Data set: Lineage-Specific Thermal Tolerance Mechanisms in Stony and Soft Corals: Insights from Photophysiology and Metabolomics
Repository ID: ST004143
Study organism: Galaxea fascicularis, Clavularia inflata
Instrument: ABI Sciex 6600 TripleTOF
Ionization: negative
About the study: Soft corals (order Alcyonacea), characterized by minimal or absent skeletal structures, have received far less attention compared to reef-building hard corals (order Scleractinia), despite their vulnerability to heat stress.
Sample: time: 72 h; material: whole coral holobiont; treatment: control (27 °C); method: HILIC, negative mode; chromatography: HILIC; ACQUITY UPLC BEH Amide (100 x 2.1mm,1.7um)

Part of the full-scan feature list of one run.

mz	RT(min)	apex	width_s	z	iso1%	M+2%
847.916	6.04	1.3e4	2	-	-	-
765.910	6.04	7.3e3	4	-	-	-
391.067	6.04	5.5e3	4	-	-	-
600.955	6.04	5.1e3	2	-	-	-
410.001	6.04	3.9e3	3	-	-	-
810.876	6.05	2.3e4	3	-	-	-
728.876	6.05	2.2e4	3	-	-	-
227.063	6.05	2.0e4	5	-	-	-
517.948	6.05	8.8e3	3	-	-	-
661.038	6.05	3.8e3	2	-	-	-
540.906	6.06	3.1e4	3	1	8	-
646.871	6.06	2.0e4	2	-	-	-
662.903	6.06	1.9e4	4	-	-	-
580.900	6.06	1.7e4	3	1	25	-
686.861	6.06	1.1e4	3	-	-	-
834.837	6.06	5.7e3	2	-	-	-
601.014	6.06	4.7e3	2	-	-	-
486.969	6.06	3.1e3	5	-	-	-
458.904	6.07	2.6e4	3	1	6	-
564.869	6.07	2.0e4	2	-	-	-
164.977	6.07	1.8e4	5	-	-	-
498.897	6.07	1.6e4	2	-	-	-
588.829	6.07	1.4e4	3	-	-	-
670.831	6.07	1.1e4	2	-	-	-
604.860	6.07	1.1e4	2	-	-	-
413.048	6.07	7.5e3	4	-	-	-
331.047	6.07	6.8e3	4	-	-	-
734.784	6.07	6.5e3	2	-	-	-
752.834	6.07	6.5e3	3	-	-	-
694.796	6.07	6.4e3	2	-	-	-
552.991	6.07	5.0e3	6	-	-	-
1094.685	6.07	4.8e3	2	-	-	-
776.801	6.07	4.6e3	2	-	-	-
519.012	6.07	4.3e3	2	-	-	-
858.800	6.07	3.8e3	2	-	-	-
323.018	6.07	3.5e3	4	-	-	-
800.758	6.07	3.4e3	2	-	-	-
309.065	6.07	3.1e3	4	-	-	-
453.040	6.07	2.6e3	3	-	-	-
176.982	6.07	2.5e3	4	-	-	-
338.996	6.07	1.9e3	4	-	-	-
400.865	6.09	2.9e4	3	-	-	-
416.896	6.09	2.0e4	4	-	-	-
482.866	6.09	1.9e4	4	-	-	-
612.793	6.09	1.5e4	3	-	-	-
506.828	6.09	1.3e4	3	-	-	-
824.717	6.09	1.3e4	2	-	-	-
522.858	6.09	1.1e4	2	-	-	-
546.820	6.09	1.0e4	2	-	-	-
718.758	6.09	8.0e3	2	-	-	-
628.823	6.09	7.4e3	3	-	-	-
930.683	6.09	5.1e3	3	-	-	-
652.780	6.09	4.3e3	3	-	-	-
840.749	6.09	4.2e3	3	-	-	-
371.039	6.09	3.8e3	4	-	-	-
355.122	6.09	3.8e3	4	-	-	-
988.722	6.09	3.3e3	3	-	-	-
477.004	6.09	2.6e3	3	-	-	-
542.975	6.09	2.5e3	4	-	-	-
405.022	6.09	2.3e3	4	-	-	-
1004.758	6.09	2.0e3	2	-	-	-
144.975	6.09	1.8e3	4	-	-	-
444.960	6.09	1.8e3	3	-	-	-
322.965	6.09	1.8e3	4	-	-	-
428.982	6.09	1.8e3	3	-	-	-
436.918	6.09	1.6e3	3	-	-	-
334.894	6.10	2.2e4	4	-	-	-
440.857	6.10	1.4e4	3	-	-	-
355.009	6.10	5.4e3	5	-	-	-
395.001	6.10	3.9e3	4	-	-	-
437.010	6.10	3.7e3	4	-	-	-
272.921	6.10	3.6e3	5	-	-	-
347.884	6.10	3.3e3	2	-	-	-
60.017	6.10	3.0e3	237	-	-	-
460.971	6.10	3.0e3	4	-	-	-
484.932	6.10	2.7e3	4	-	-	-
418.962	6.10	2.7e3	4	-	-	-
241.016	6.10	2.4e3	4	-	-	-
500.964	6.10	2.3e3	4	-	-	-
484.841	6.10	2.3e3	2	-	-	-
367.881	6.10	2.2e3	2	-	-	-
306.986	6.10	2.0e3	6	-	-	-
167.043	6.11	2.8e4	8	1	7	-
122.967	6.11	9.1e3	6	-	-	-
273.006	6.11	8.4e3	5	-	-	-
207.035	6.11	7.5e3	6	1	9	-
289.037	6.11	5.5e3	5	1	9	-
312.999	6.11	5.2e3	5	-	-	-
272.919	6.11	3.7e3	4	-	-	-
162.959	6.11	2.5e3	4	-	-	-
264.977	6.11	1.7e3	6	-	-	-
378.970	6.12	4.3e3	4	-	-	-
240.963	6.13	2.5e3	10	-	-	-
312.903	6.13	2.2e3	4	-	-	-
198.954	6.13	1.9e3	9	-	-	-
127.051	6.14	1.9e4	14	1	5	-
222.913	6.14	1.7e3	7	-	-	-
719.221	6.15	3.1e4	4	1	30	8
779.240	6.15	8.0e3	4	1	26	-
194.905	6.15	2.1e3	6	-	-	-
865.289	6.16	3.1e4	4	1	38	11
782.216	6.16	1.5e4	4	1	33	9
410.054	6.16	2.6e3	4	-	-	-
388.073	6.17	1.1e4	4	1	20	12
117.019	6.17	3.3e3	4	-	-	-
851.271	6.17	2.1e3	4	-	-	-
230.038	6.18	1.5e4	12	1	8	-
294.075	6.18	7.0e3	4	1	12	8
109.040	6.18	3.2e3	14	-	-	-
244.166	6.19	2.0e3	3	-	-	-
401.111	6.20	5.0e3	13	1	22	12
202.070	6.20	4.4e3	5	-	-	-
275.124	6.20	4.4e3	3	-	-	-
310.149	6.23	2.1e4	5	1	14	-
299.095	6.23	1.8e4	7	1	12	-
236.113	6.23	1.7e4	5	1	9	-
165.039	6.23	9.9e3	5	-	-	-
312.128	6.23	8.9e3	5	-	-	-
250.130	6.23	7.7e3	3	1	11	-
272.085	6.23	7.5e3	6	-	-	-
203.102	6.23	5.3e3	9	1	9	-
331.091	6.23	2.6e3	4	-	-	-
469.162	6.23	2.2e3	9	-	-	-
244.164	6.23	2.1e3	6	-	-	-
285.078	6.23	1.6e3	8	-	-	-
173.056	6.24	8.7e3	4	1	9	-
115.040	6.24	3.2e3	5	1	10	-
446.148	6.24	3.0e3	8	1	20	-
258.145	6.24	2.8e3	4	-	-	-
191.054	6.24	2.7e3	5	-	-	-
195.045	6.24	2.6e3	4	-	-	-
163.043	6.24	2.5e3	5	-	-	-
177.057	6.24	1.8e3	5	-	-	-
104.035	6.26	2.4e3	17	-	-	-
113.035	6.26	2.1e3	17	-	-	-
353.105	6.26	2.1e3	3	1	29	-
242.078	6.28	8.3e3	4	-	-	-
318.094	6.28	2.8e3	4	-	-	-
232.044	6.28	1.8e3	4	-	-	-
256.093	6.28	1.6e3	4	-	-	-
316.114	6.29	7.5e3	4	1	10	-
171.005	6.29	6.1e3	4	-	-	-
449.211	6.29	2.6e3	4	1	20	-
488.177	6.30	9.1e3	7	1	27	-
261.067	6.32	1.6e3	2	-	-	-
404.101	6.33	1.7e4	5	1	16	-
267.010	6.33	1.5e4	12	1	11	-
473.158	6.33	9.9e3	9	1	18	4
341.106	6.33	9.5e3	10	1	16	-
267.070	6.33	6.1e3	4	-	-	-
377.082	6.33	1.6e3	6	-	-	-
128.035	6.34	1.3e4	6	1	7	-
102.055	6.34	6.2e3	6	-	-	-
168.027	6.34	5.0e3	6	-	-	-
556.160	6.34	3.8e3	3	-	-	-
314.094	6.34	3.0e3	4	-	-	-
595.241	6.34	1.8e3	3	-	-	-
367.103	6.34	1.7e3	5	-	-	-
228.037	6.34	1.6e3	7	-	-	-
214.047	6.36	1.1e4	4	1	5	-
261.055	6.36	2.2e3	5	-	-	-
241.010	6.37	1.3e4	3	1	6	-
131.046	6.37	7.2e3	16	1	6	-
161.044	6.37	6.6e3	9	1	6	-
239.076	6.38	2.6e4	5	1	8	-
325.122	6.38	3.3e3	7	-	-	-
160.023	6.38	3.2e3	4	-	-	-
359.117	6.38	1.9e3	2	-	-	-
280.102	6.39	2.2e4	3	1	10	-
444.170	6.41	4.9e3	3	1	18	-
617.306	6.41	2.1e3	4	1	36	-
331.113	6.42	1.9e3	3	1	17	-
256.093	6.43	2.6e3	4	-	-	-
287.124	6.43	2.0e3	3	-	-	-
132.030	6.48	1.1e4	9	1	6	-
154.011	6.48	1.7e3	8	-	-	-
273.037	6.49	4.8e3	2	-	-	-
462.264	6.51	6.8e3	7	1	14	-
625.252	6.52	5.4e3	4	1	27	-
399.269	6.53	1.8e3	7	1	21	-
346.054	6.56	2.7e3	5	-	-	-
248.187	6.56	1.7e3	134	-	-	-
558.322	6.57	1.6e3	5	1	27	-
272.881	6.61	1.6e3	10	1	18	-
359.166	6.62	4.4e3	5	1	14	-
611.236	6.62	1.9e3	4	1	31	-
240.869	6.63	2.0e3	7	-	-	-
274.103	6.65	1.8e3	3	-	-	-
231.098	6.66	3.0e4	4	1	13	-
245.113	6.66	2.5e4	4	1	11	-
305.134	6.66	1.3e4	4	1	12	-
491.232	6.66	8.9e3	2	1	18	-
208.022	6.66	5.7e3	4	-	-	-
327.104	6.66	5.4e3	4	1	23	16
513.211	6.66	3.5e3	2	1	25	-
383.103	6.66	2.9e3	10	1	26	9
230.090	6.66	2.9e3	4	-	-	-
285.092	6.66	1.8e3	4	-	-	-
267.095	6.66	1.7e3	4	-	-	-
154.061	6.67	8.5e3	6	1	7	-
421.154	6.67	7.9e3	2	1	13	-
487.175	6.67	2.2e3	4	-	-	-
341.106	6.67	2.1e3	6	-	-	-
404.101	6.68	9.5e3	8	-	-	-
515.217	6.68	6.5e3	3	1	14	-
632.210	6.69	1.2e4	4	1	28	-
529.231	6.69	1.8e3	4	-	-	-
61.989	6.70	1.6e4	41	-	-	-
258.037	6.70	3.0e3	6	-	-	-
501.200	6.74	7.0e3	3	1	18	-
154.946	6.75	6.4e3	25	-	-	-
172.957	6.79	6.9e3	24	-	-	-
232.923	6.79	1.8e3	9	-	-	-
265.146	6.80	2.2e4	28	1	14	5
385.662	6.81	3.2e3	2	-	-	-
236.991	6.81	2.5e3	29	-	-	-
298.067	6.81	2.3e3	2	-	-	-
238.881	6.82	3.8e3	2	-	-	-
196.884	6.82	3.5e3	6	-	-	-
487.187	6.82	3.3e3	3	-	-	-
674.701	6.82	2.9e3	4	-	-	-
690.676	6.82	2.7e3	2	-	-	-
175.936	6.82	2.0e3	5	-	-	-
261.835	6.82	1.8e3	4	-	-	-
556.752	6.82	1.7e3	4	-	-	-
314.863	6.83	2.1e4	3	-	-	-
216.907	6.83	2.0e4	4	-	-	-
259.838	6.83	1.6e4	4	-	-	-
236.882	6.83	1.1e4	4	-	-	-
330.840	6.83	1.0e4	3	-	-	-
434.809	6.83	7.7e3	3	1	12	-
336.853	6.83	7.6e3	4	-	-	-
178.949	6.83	7.1e3	4	1	11	14
118.941	6.83	6.7e3	4	-	-	-
156.926	6.83	4.7e3	5	-	-	-
316.860	6.83	4.5e3	3	-	-	-
450.787	6.83	4.2e3	3	-	-	-
554.756	6.83	3.9e3	4	-	-	-
232.874	6.83	3.8e3	3	-	-	-
176.932	6.83	3.8e3	5	-	-	-
176.916	6.83	3.2e3	3	-	-	-
570.734	6.83	3.0e3	3	-	-	-
218.902	6.83	3.0e3	3	-	-	-
195.926	6.83	2.8e3	4	-	-	-
560.870	6.83	2.5e3	5	-	-	-
81.953	6.83	2.3e3	4	-	-	-
292.893	6.83	1.9e3	4	-	-	-
152.917	6.83	1.8e3	4	-	-	-
196.923	6.84	1.5e4	3	-	-	-
97.960	6.84	6.7e3	4	-	-	-
136.939	6.84	4.0e3	4	-	-	-
96.659	6.84	3.2e3	4	-	-	-
179.881	6.85	3.3e3	3	-	-	-
606.068	6.88	2.2e4	4	1	19	4
252.913	6.88	2.1e4	3	-	-	-
593.048	6.88	1.2e4	2	-	-	-
495.081	6.88	7.2e3	2	-	-	-
254.910	6.88	2.8e3	3	-	-	-
278.908	6.88	2.6e3	4	-	-	-
372.070	6.88	2.5e3	2	-	-	-
218.943	6.88	2.4e3	3	-	-	-
358.834	6.89	5.0e3	2	-	-	-
356.886	6.89	2.3e3	3	-	-	-
380.814	6.89	2.2e3	2	-	-	-
256.094	6.89	1.9e3	7	-	-	-
439.072	6.89	1.6e3	4	-	-	-
478.787	6.90	2.7e4	2	-	-	-
274.103	6.90	1.7e4	7	1	12	-
342.863	6.90	1.6e4	2	1	8	-
420.840	6.90	1.3e4	2	-	-	-
500.767	6.90	1.1e4	3	-	-	-
158.925	6.90	7.7e3	3	-	-	-
320.880	6.90	6.0e3	3	1	14	18
522.743	6.90	5.5e3	3	-	-	-
276.841	6.90	5.4e3	3	-	-	-
238.137	6.90	5.0e3	3	-	-	-
78.959	6.90	4.9e3	4	-	-	-
278.870	6.90	4.7e3	3	1	13	-
762.643	6.90	4.0e3	2	-	-	-
300.853	6.90	3.6e3	3	-	-	-
220.879	6.90	3.0e3	2	-	-	-
282.854	6.90	2.8e3	4	-	-	-
249.874	6.90	2.6e3	2	-	-	-
544.722	6.90	2.6e3	4	-	-	-
363.114	6.90	2.1e3	2	-	-	-
784.625	6.90	1.9e3	2	-	-	-
538.717	6.90	1.9e3	2	-	-	-
620.706	6.90	1.9e3	2	-	-	-
294.848	6.92	2.5e3	4	-	-	-
272.881	6.94	5.3e3	13	1	22	12
251.077	6.94	2.6e3	15	-	-	-
145.061	6.95	1.7e3	17	-	-	-
333.057	6.96	1.2e4	3	1	10	-
415.142	6.97	5.4e3	4	1	11	-
478.137	6.97	3.2e3	4	-	-	-
445.126	6.97	2.9e3	3	-	-	-
417.105	6.98	3.5e3	4	1	19	-
324.037	6.98	3.3e3	3	-	-	-
473.170	6.98	2.9e3	4	1	14	29
154.061	6.98	2.0e3	37	-	-	-
607.178	7.03	5.6e3	4	1	20	-
141.016	7.03	3.9e3	135	-	-	-
443.138	7.03	1.9e3	4	-	-	-
536.138	7.08	3.5e3	6	1	14	-
565.043	7.08	3.3e3	3	1	17	-
536.134	7.09	3.3e3	4	1	15	-
396.052	7.10	1.6e4	5	1	15	13
404.101	7.11	2.3e3	12	-	-	-
615.243	7.11	2.3e3	4	1	22	-
300.047	7.13	1.1e4	9	1	9	-
364.017	7.13	2.0e3	4	-	-	-
566.155	7.13	2.0e3	6	-	-	-
503.159	7.13	1.6e3	4	-	-	-
487.096	7.14	2.5e3	3	-	-	-
870.497	7.17	2.4e3	3	-	-	-
445.049	7.18	6.5e3	4	-	-	-
259.140	7.24	3.0e3	6	-	-	-
659.246	7.28	1.9e3	3	-	-	-
341.107	7.30	3.4e3	4	1	13	-
404.101	7.30	2.2e3	4	-	-	-
566.152	7.33	2.0e3	6	-	-	-
275.087	7.36	2.5e3	4	1	10	-
230.125	7.37	2.6e3	17	-	-	-
237.907	7.43	1.8e3	3	-	-	-
503.158	7.53	1.9e3	7	1	26	-
566.152	7.53	1.7e3	6	-	-	-
1166.705	7.67	1.9e3	3	-	-	-
425.083	7.73	2.6e3	3	-	-	-
635.200	7.80	2.9e3	5	1	21	-
404.128	7.86	2.0e3	4	1	17	-
537.136	7.91	1.4e4	6	1	29	12
257.077	7.91	5.8e3	6	-	-	-
559.116	7.91	4.5e3	6	1	28	-
553.107	7.91	3.1e3	6	1	16	-
238.890	7.95	1.7e4	5	-	-	-
340.834	7.95	8.1e3	3	-	-	-
400.845	7.95	6.4e3	4	1	9	-
422.823	7.95	1.8e3	3	-	-	-
260.860	7.95	1.8e3	3	-	-	-
217.002	7.97	1.6e4	220	-	-	-
174.992	7.98	6.1e3	172	-	-	-
159.014	8.00	6.2e3	171	-	-	-
577.192	8.03	3.3e3	2	1	23	-
203.023	8.05	7.4e3	171	-	-	-
321.597	8.10	8.7e3	2	2	22	-
666.177	8.10	5.4e3	3	-	-	-
688.154	8.10	1.8e3	2	-	-	-
132.981	8.16	1.7e3	144	-	-	-
797.251	8.19	6.1e3	3	1	27	9
191.019	8.24	2.2e3	49	-	-	-
398.822	8.24	1.2e4	3	-	-	-
480.811	8.24	2.1e3	3	-	-	-
420.797	8.24	1.7e3	3	-	-	-
1011.345	8.26	2.4e3	3	-	-	-
632.195	8.31	1.3e4	3	2	50	-
662.205	8.32	3.4e3	3	2	46	-
959.302	8.39	3.0e3	3	1	41	12
478.787	8.40	2.0e3	3	-	-	-
358.836	8.52	1.6e3	35	-	-	-
338.891	8.63	3.4e3	48	-	-	-
96.970	8.79	1.9e3	89	-	-	-
236.991	9.53	4.6e3	110	-	-	-
78.960	9.54	6.6e3	90	-	-	-
439.109	9.58	2.8e3	74	-	-	-
517.086	9.59	2.2e3	65	-	-	-
218.005	9.59	1.6e3	165	-	-	-
267.145	9.63	3.2e3	84	-	-	-
337.902	9.68	1.5e4	26	-	-	-
195.905	9.68	4.3e3	98	-	-	-
339.901	9.70	7.1e3	9	-	-	-
173.956	9.71	3.7e3	8	-	-	-
196.993	9.71	3.7e3	13	1	9	-
156.944	9.71	2.9e3	17	-	-	-
136.936	9.72	1.0e4	16	-	-	-
166.983	9.72	5.4e3	67	-	-	-
310.900	9.72	3.9e3	8	1	19	-
174.953	9.72	3.0e3	93	-	-	-
172.957	9.73	3.0e4	62	-	-	-
232.923	9.73	1.8e4	10	-	-	-
292.890	9.73	1.1e4	10	1	18	17
313.929	9.73	4.0e3	8	-	-	-
233.923	9.73	2.5e3	9	-	-	-
155.946	9.74	3.0e3	11	-	-	-
256.959	9.74	1.8e3	12	-	-	-
560.871	9.75	3.9e3	34	-	-	-
234.920	9.75	2.6e3	12	-	-	-
286.910	9.81	3.1e3	11	-	-	-
176.894	9.81	2.7e3	96	-	-	-
196.903	9.81	2.6e3	97	-	-	-
274.880	9.81	2.5e3	76	-	-	-
208.933	9.82	3.4e3	12	-	-	-
257.926	9.83	2.4e3	8	-	-	-
396.862	9.84	4.4e3	18	-	-	-
300.968	9.86	2.4e3	9	-	-	-
194.905	9.87	2.8e4	104	-	-	-
338.895	9.87	3.4e3	18	-	-	-
440.875	9.87	1.9e3	10	-	-	-
272.882	9.88	9.9e3	81	1	22	-
257.923	9.90	3.0e3	8	-	-	-
336.896	9.94	1.7e4	23	-	-	-
